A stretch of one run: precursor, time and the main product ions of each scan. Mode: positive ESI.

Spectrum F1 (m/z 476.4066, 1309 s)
mz,intensity
209.1207,55
321.3605,96
364.3003,999
365.2893,62
420.3541,72
433.2048,41
458.3841,115
459.3198,181

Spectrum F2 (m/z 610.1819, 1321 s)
mz,intensity
149.0445,203
167.0550,53
221.0837,296
239.0942,180
266.9982,52
281.0503,139
285.0088,346
299.0608,227
344.9753,55
355.0690,999
400.9835,125
415.0353,97
418.9940,76

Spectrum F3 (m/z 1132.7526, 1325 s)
mz,intensity
99.0440,44
133.0855,107
155.0699,49
171.1374,266
199.1683,97
227.1997,270
309.2779,999

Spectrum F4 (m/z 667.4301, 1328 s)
mz,intensity
482.5692,81
552.6712,98
580.5572,100
591.5694,118
604.4205,84
607.6091,182
608.6042,119
609.5271,664
610.7512,94
618.1913,999
621.6188,82
623.4023,130
631.7660,127
632.5826,218
635.6302,93
649.6379,799
650.5327,259
651.2271,89

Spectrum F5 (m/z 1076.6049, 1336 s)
mz,intensity
103.0386,420
283.2620,999
286.8395,58
309.2771,56
310.8661,49
332.0106,59
351.0340,41
427.8037,41
434.8159,45
467.3348,47
519.9818,47
539.8869,58
558.6851,48
736.2083,50
808.8313,52
821.3890,48
874.8716,49
1023.3815,50

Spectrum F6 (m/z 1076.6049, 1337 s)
mz,intensity
283.2722,897
451.3708,87
455.4890,98
593.4321,161
791.7914,139
877.7976,163
902.7938,130
934.6129,138
960.5784,91
991.6144,94
995.8883,102
1001.3883,97
1013.8654,116
1017.7723,91
1040.7266,93
1046.1826,126
1058.6925,274
1059.6709,999

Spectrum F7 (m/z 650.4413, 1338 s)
mz,intensity
149.0955,45
184.0445,999
307.2929,173
632.4608,81
633.5422,562

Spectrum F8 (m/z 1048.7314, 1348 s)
mz,intensity
309.2811,644
353.2695,94
441.3728,69
1031.7933,999

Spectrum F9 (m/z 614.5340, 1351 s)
mz,intensity
460.4865,127
475.4823,303
501.5505,102
502.4930,999
503.4660,78
596.4778,71
597.5566,83
599.5747,40

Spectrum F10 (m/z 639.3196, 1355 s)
mz,intensity
369.2503,119
433.2098,42
583.3602,289
611.4091,999
612.1517,45
621.4332,67

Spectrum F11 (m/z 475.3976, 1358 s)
mz,intensity
321.2853,252
363.3053,999
403.3931,75
419.2845,93
457.4235,64
460.4231,188

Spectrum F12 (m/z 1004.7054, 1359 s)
mz,intensity
309.2693,649
353.2666,109
441.3821,64
986.8782,64
987.8087,999

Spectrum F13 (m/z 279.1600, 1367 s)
mz,intensity
148.9913,156
205.0739,999
261.2624,146

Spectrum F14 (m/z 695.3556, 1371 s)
mz,intensity
184.1278,145
307.2740,259
308.2300,64
563.4780,66
580.6216,61
597.6872,151
619.4953,75
632.6354,64
635.6768,93
636.8788,116
637.6425,113
639.4855,200
659.5536,92
665.4000,73
676.6614,318
677.5775,999
678.5515,569
687.0536,177

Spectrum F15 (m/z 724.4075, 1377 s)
mz,intensity
271.2554,138
386.8979,142
626.5773,233
637.4715,266
647.6344,134
661.4681,210
665.5350,152
666.5917,134
674.7185,269
675.6957,478
689.5695,246
690.5433,618
692.4794,405
705.7972,230
706.7756,999
707.5441,808
715.5096,196
716.2676,166

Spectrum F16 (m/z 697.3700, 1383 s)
mz,intensity
309.2788,46
337.0238,104
376.2571,63
393.0860,228
445.5269,44
469.1094,49
525.1780,517
581.2397,999
582.2422,70
637.3027,77
659.2845,104

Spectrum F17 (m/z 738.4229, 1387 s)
mz,intensity
283.3210,486
284.3259,472
307.3070,422
581.4109,82
637.4001,413
638.5387,82
640.5168,216
674.6116,89
678.7151,209
680.6100,143
681.3885,83
682.3247,281
689.7095,131
702.6516,163
703.5692,120
706.4449,167
720.3998,752
721.5275,999

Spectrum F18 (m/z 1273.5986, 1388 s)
mz,intensity
469.1736,48
525.3018,142
581.2899,476
637.3735,999
1257.0702,42

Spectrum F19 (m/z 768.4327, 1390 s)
mz,intensity
184.1064,141
627.6539,999
637.3653,182
674.6665,132
690.4083,106
708.6486,220
709.6445,275
710.6504,164
715.6791,151
724.5688,137
732.5518,204
733.6595,441
736.6877,310
737.7604,118
746.7183,133
750.6392,714
751.6149,986
760.0691,156

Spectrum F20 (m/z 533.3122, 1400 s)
mz,intensity
265.2406,68
309.3285,194
361.4214,62
377.3891,230
378.4268,228
379.4568,69
419.3410,151
420.3831,999
421.4188,368
457.1146,70
473.4220,90
475.5065,143
497.5109,107
501.4879,85
514.4939,198
515.4688,924
516.4413,154
524.8726,918

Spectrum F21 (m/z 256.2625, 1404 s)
mz,intensity
102.0483,152
137.1772,66
158.0779,62
170.2063,95
196.1167,341
197.0658,88
199.1502,78
200.1770,323
201.2094,64
210.1385,128
211.2154,67
214.2458,145
219.1316,130
220.2569,215
228.2102,75
237.2647,125
238.1691,999
239.1046,775

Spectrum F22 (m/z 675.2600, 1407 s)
mz,intensity
184.0728,999
185.0765,57

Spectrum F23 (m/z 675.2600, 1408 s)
mz,intensity
184.0728,366
545.5129,98
546.6257,111
562.4762,110
577.5921,100
587.5731,85
588.5096,74
613.5779,80
614.7271,81
615.6038,142
616.7357,141
617.5475,131
632.4828,75
643.4596,79
656.6111,450
657.5566,999
658.5540,312
666.6346,206

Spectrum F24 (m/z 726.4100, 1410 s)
mz,intensity
184.0716,239
595.1038,249
627.7061,832
628.6252,685
632.2354,196
637.3785,304
663.3363,200
666.6265,496
667.6021,319
668.5211,226
677.5668,749
690.5963,195
691.5365,202
692.7144,639
694.7971,270
707.5370,188
708.6743,999
709.6156,687

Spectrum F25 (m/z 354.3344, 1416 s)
mz,intensity
95.0983,60
97.1360,59
109.1116,106
111.1113,68
123.1042,98
125.1390,51
137.1216,59
151.1518,127
152.1654,51
165.1800,50
191.2011,60
193.1888,107
194.2024,65
318.3654,107
319.3498,335
326.3605,434
336.3477,228
337.3258,999

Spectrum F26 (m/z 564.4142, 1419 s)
mz,intensity
480.4225,999
508.4045,419
546.4868,49

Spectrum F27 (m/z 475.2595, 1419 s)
mz,intensity
289.0617,118
307.0721,180
345.1241,484
363.1345,732
363.2735,59
401.1866,571
419.1971,999

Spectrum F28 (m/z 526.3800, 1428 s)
mz,intensity
104.1068,457
105.1099,157
184.0728,999
185.0764,381
186.0773,245
239.0458,158
240.0493,123
337.0227,45
414.0562,62
469.1158,179
470.1197,864
508.3647,108
526.3723,244

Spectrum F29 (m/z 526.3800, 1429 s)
mz,intensity
184.0795,155
185.0376,67
186.0703,43
470.2101,126
507.4989,212
508.4801,999
509.4518,59

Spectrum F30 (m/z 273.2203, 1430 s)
mz,intensity
121.1190,49
133.1622,42
135.1166,120
149.0768,85
163.1347,106
177.2220,96
189.1637,96
199.2081,77
201.2156,999
203.2258,87
213.2487,75
217.1958,137
245.2516,218
255.2224,574
256.2733,156

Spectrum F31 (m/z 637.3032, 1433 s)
mz,intensity
337.0228,72
393.0850,162
469.1161,44
525.1793,392
581.2408,999
637.3032,133

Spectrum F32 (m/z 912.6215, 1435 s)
mz,intensity
227.1683,999
227.7917,73
309.2781,332
538.1404,52
894.8040,77
895.7108,986

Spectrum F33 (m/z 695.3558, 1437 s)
mz,intensity
184.0972,346
283.2380,119
449.3885,132
571.5869,130
612.3022,126
618.5081,117
619.6821,131
634.6158,138
635.4435,557
637.5642,268
650.5841,147
659.7736,176
663.4825,130
676.8194,522
677.5457,793
678.5613,999
686.2941,239
687.1168,690

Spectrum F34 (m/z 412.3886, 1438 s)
mz,intensity
214.2003,54
267.3177,52
296.3544,103
299.2752,47
311.3522,54
312.3076,48
349.3564,58
352.3723,101
354.3695,264
355.2812,51
367.3538,66
370.3161,71
376.4215,118
377.3349,159
380.3844,59
383.4636,55
394.4106,999
395.3651,526

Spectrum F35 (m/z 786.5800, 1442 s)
mz,intensity
184.0090,45
309.2537,187
310.2749,204
311.2772,133
768.6078,121
769.6482,999
786.5756,60

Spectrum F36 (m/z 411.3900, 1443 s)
mz,intensity
267.2855,86
297.2667,44
299.3079,59
309.3823,42
311.3671,55
323.3462,58
337.3078,81
351.3317,135
352.2911,50
355.2983,128
365.3974,96
367.3956,48
369.1831,63
375.3917,131
393.3265,999
394.3466,185

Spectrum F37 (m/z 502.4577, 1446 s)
mz,intensity
140.0913,72
363.3741,441
389.4221,84
390.4056,999
485.4380,53

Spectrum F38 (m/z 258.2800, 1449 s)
mz,intensity
195.1404,51
198.0950,59
203.0730,45
212.1458,63
213.1402,46
223.0852,80
240.2548,999
241.1221,897

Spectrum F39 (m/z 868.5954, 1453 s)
mz,intensity
171.1376,989
199.1687,151
227.2000,999
309.2781,150

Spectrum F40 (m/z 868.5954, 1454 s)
mz,intensity
199.0753,73
227.1320,999
309.2636,241
431.3216,51
487.4622,52
683.7679,45
850.4713,48
851.6381,839

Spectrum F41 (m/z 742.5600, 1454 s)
mz,intensity
133.0854,173
134.0888,49
283.2624,66
309.2781,874
310.2813,999
311.2844,570

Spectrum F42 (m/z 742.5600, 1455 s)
mz,intensity
309.2583,190
310.2835,221
311.2825,134
724.5894,70
725.6097,999

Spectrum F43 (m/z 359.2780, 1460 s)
mz,intensity
135.0118,188
158.0907,74
177.1357,100
205.1399,84
233.1737,163
247.2255,204
261.2320,70
268.3074,165
275.2859,96
285.1960,66
289.2993,85
299.2267,87
301.2702,160
303.2312,177
323.1804,138
331.3382,70
341.3329,999
342.2934,211

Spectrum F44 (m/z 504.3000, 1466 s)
mz,intensity
140.1429,999
141.1462,440
251.1972,55
252.2005,49
341.3040,135
363.3217,238
364.3250,591
365.3276,51
389.3381,64
390.3358,378
391.3357,771
392.3382,72
443.2513,76
461.2622,608

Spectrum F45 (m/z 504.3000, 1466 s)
mz,intensity
140.1387,71
363.3987,167
364.3855,409
365.3589,56
390.4300,404
391.4245,999
392.4156,130
443.3475,525
461.3407,455
486.4885,107

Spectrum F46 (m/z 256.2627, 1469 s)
mz,intensity
96.0963,48
128.1465,54
144.1673,42
153.1012,78
159.0941,56
161.0885,111
181.8735,94
184.1014,71
196.1251,366
199.1689,43
203.2161,242
204.0021,51
213.1698,55
219.2394,104
220.2440,144
228.2718,66
238.2997,999
239.2137,875

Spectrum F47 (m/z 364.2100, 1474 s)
mz,intensity
251.0814,157
252.0892,455
253.0968,999
350.1985,294

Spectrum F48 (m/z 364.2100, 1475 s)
mz,intensity
252.0747,138
253.0786,999
253.7810,67
265.1046,840
266.0820,52
347.2408,98
350.2097,294

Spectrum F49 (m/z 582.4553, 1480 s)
mz,intensity
283.2687,264
526.2529,171
564.7055,69
565.5333,999

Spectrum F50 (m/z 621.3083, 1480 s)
mz,intensity
433.1527,14
565.2466,123
566.2515,12
621.3091,999

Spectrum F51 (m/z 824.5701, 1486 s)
mz,intensity
171.0668,197
199.0964,43
227.1322,999
309.2749,69
431.2537,41
487.3950,41
806.6471,74
807.6364,488

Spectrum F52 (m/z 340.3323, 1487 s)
mz,intensity
266.2901,57
267.2963,999
280.3171,331
294.3472,49
298.3358,376
312.3860,616
322.2949,493
323.3173,96

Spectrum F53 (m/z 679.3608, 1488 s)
mz,intensity
184.0727,999
185.0764,108
309.2777,57

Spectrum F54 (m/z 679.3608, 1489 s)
mz,intensity
184.0603,999
185.0992,55
309.2779,348
422.2617,42
423.2798,63
491.4800,104
505.3576,114
567.4913,75
619.5470,82
620.7435,68
621.5494,146
643.4390,69
644.5139,46
647.5351,55
660.6488,204
661.5333,613
662.5471,410
670.3323,49

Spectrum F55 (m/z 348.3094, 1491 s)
mz,intensity
89.0506,299
133.0200,190
134.1248,205
151.0339,999
152.0785,487
165.1649,88
203.2371,57
222.2781,97
285.2911,56
286.3589,453
288.2821,98
290.2909,82
292.2940,70
303.2885,65
312.3027,63
313.2037,235
330.3185,879
331.3291,904

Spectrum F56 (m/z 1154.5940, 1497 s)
mz,intensity
309.7318,244
548.4941,336
828.7085,195
854.1605,172
876.9857,354
898.8503,667
940.8849,301
1042.9919,202
1054.0959,164
1067.7065,693
1068.5790,198
1069.8051,273
1080.7982,289
1094.8434,183
1112.5553,242
1119.4414,161
1136.8418,404
1137.6564,999

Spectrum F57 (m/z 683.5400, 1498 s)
mz,intensity
181.0254,52
283.1085,55
313.1192,139
353.1516,53
369.1812,740
543.1891,133
571.2199,272
599.2517,243
627.2823,999
655.3137,112

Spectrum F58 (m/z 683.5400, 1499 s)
mz,intensity
341.0922,62
355.0876,71
369.2105,84
429.1285,409
571.3649,62
627.3978,999
628.3923,205
647.5966,68
665.5251,62

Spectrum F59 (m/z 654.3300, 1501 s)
mz,intensity
283.2613,58
309.3093,209
310.3187,263
311.3129,104
542.5425,96
635.6735,56
636.5980,688
637.5601,999

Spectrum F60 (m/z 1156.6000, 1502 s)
mz,intensity
395.2584,211
451.3776,262
588.4156,280
604.9028,265
822.6239,395
835.4518,262
858.5243,526
877.5739,230
878.9819,262
900.6630,475
926.6101,285
998.6466,327
1046.8677,258
1069.7407,227
1081.6981,305
1125.1093,512
1138.7993,999
1140.0291,680

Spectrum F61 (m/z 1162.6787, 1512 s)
mz,intensity
199.1687,999
200.1725,315
210.1946,79
227.1998,894
228.2028,346
281.8992,78
447.0415,80
495.7237,90
679.1481,99
714.1210,100
1155.1987,98

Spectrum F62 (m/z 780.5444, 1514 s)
mz,intensity
171.1190,362
199.1174,66
227.1451,999
227.7943,62
309.3096,42
487.3592,44
721.5935,61
762.7988,80
763.6223,528

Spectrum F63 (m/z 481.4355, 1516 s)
mz,intensity
351.2570,58
359.2857,42
365.1466,42
379.4557,47
393.3712,82
407.4059,112
421.3487,199
422.2054,62
423.3531,110
425.3061,75
435.4577,46
436.4818,44
437.4424,47
445.3074,166
449.2875,194
463.4108,999
464.4492,178
472.4168,68

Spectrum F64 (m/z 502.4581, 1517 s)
mz,intensity
140.0764,73
363.3359,416
377.2242,42
389.3756,89
390.3627,999
391.3793,43
467.3878,43
484.4199,148
485.4096,319

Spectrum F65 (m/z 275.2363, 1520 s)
mz,intensity
107.0869,55
123.1460,190
149.1405,120
151.1256,83
163.1022,65
165.1668,324
177.1648,69
179.2242,67
191.1774,260
193.1883,93
201.1861,166
205.2457,78
215.2029,57
217.2409,62
219.1701,120
247.2001,89
257.1996,999
258.1960,155

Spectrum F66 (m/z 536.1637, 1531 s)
mz,intensity
149.0445,520
167.0550,150
221.0839,107
223.0629,102
225.0423,42
239.0940,62
281.0503,607
299.0609,999
326.9645,56
341.0167,80
344.9754,238
359.0275,152
415.0352,384

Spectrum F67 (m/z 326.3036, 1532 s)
mz,intensity
95.0854,391
97.1011,271
109.1010,450
111.1167,144
123.1166,242
137.1322,79
151.1479,58
249.2576,132
267.2676,999
284.2943,58
296.2943,44
298.3100,573
308.2943,129

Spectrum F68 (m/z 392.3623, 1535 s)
mz,intensity
113.1537,83
149.0019,198
150.0809,132
167.1054,54
251.2288,54
252.1593,100
262.2039,72
279.2018,113
280.1804,257
308.3190,80
332.2475,52
334.3658,79
336.3768,67
337.2208,40
357.4021,63
374.2600,999
375.2458,225

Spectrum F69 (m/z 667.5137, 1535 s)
mz,intensity
95.0704,44
95.0845,59
123.0416,52
184.0324,46
184.0728,250
229.1428,127
309.2793,169
332.9952,64
376.2629,90
440.2881,85
496.3514,738
524.3455,121
529.3909,92
555.2612,55
562.3983,115
580.4089,999
611.3161,65
635.4183,58

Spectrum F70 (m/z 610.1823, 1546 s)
mz,intensity
149.0444,150
167.0549,50
221.0837,258
239.0942,155
266.9980,42
281.0503,130
285.0087,287
299.0607,197
344.9755,49
355.0689,999
400.9836,108
415.0352,94
418.9940,72

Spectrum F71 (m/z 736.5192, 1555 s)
mz,intensity
171.1046,452
227.1591,999
227.7833,83
718.8334,145
719.5969,741

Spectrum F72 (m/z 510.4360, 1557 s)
mz,intensity
104.1068,999
124.9995,83
133.0855,168
184.0728,325
311.2935,108

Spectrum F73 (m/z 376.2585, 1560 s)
mz,intensity
149.0169,109
150.0333,59
155.1641,78
167.0378,71
169.1365,52
173.1618,55
204.1999,54
222.2666,85
236.2336,73
292.3179,72
293.2927,106
316.2939,60
330.2726,56
331.2128,58
340.1949,65
341.2097,169
358.3464,999
359.3463,333

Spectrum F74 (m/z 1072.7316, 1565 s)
mz,intensity
227.1624,999
227.8982,40
255.3105,72
271.3231,41
331.2056,108
337.3714,64
359.3985,88
375.3126,51
487.4082,45
591.5457,53
829.7333,53
985.5292,50
1055.2609,156
1055.9603,452

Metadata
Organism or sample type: Homo sapiens
Acquired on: LTQ Orbitrap Velos
Treatment: mock infection (control)
Time: 0 h
Material: primary lung fibroblasts
Method: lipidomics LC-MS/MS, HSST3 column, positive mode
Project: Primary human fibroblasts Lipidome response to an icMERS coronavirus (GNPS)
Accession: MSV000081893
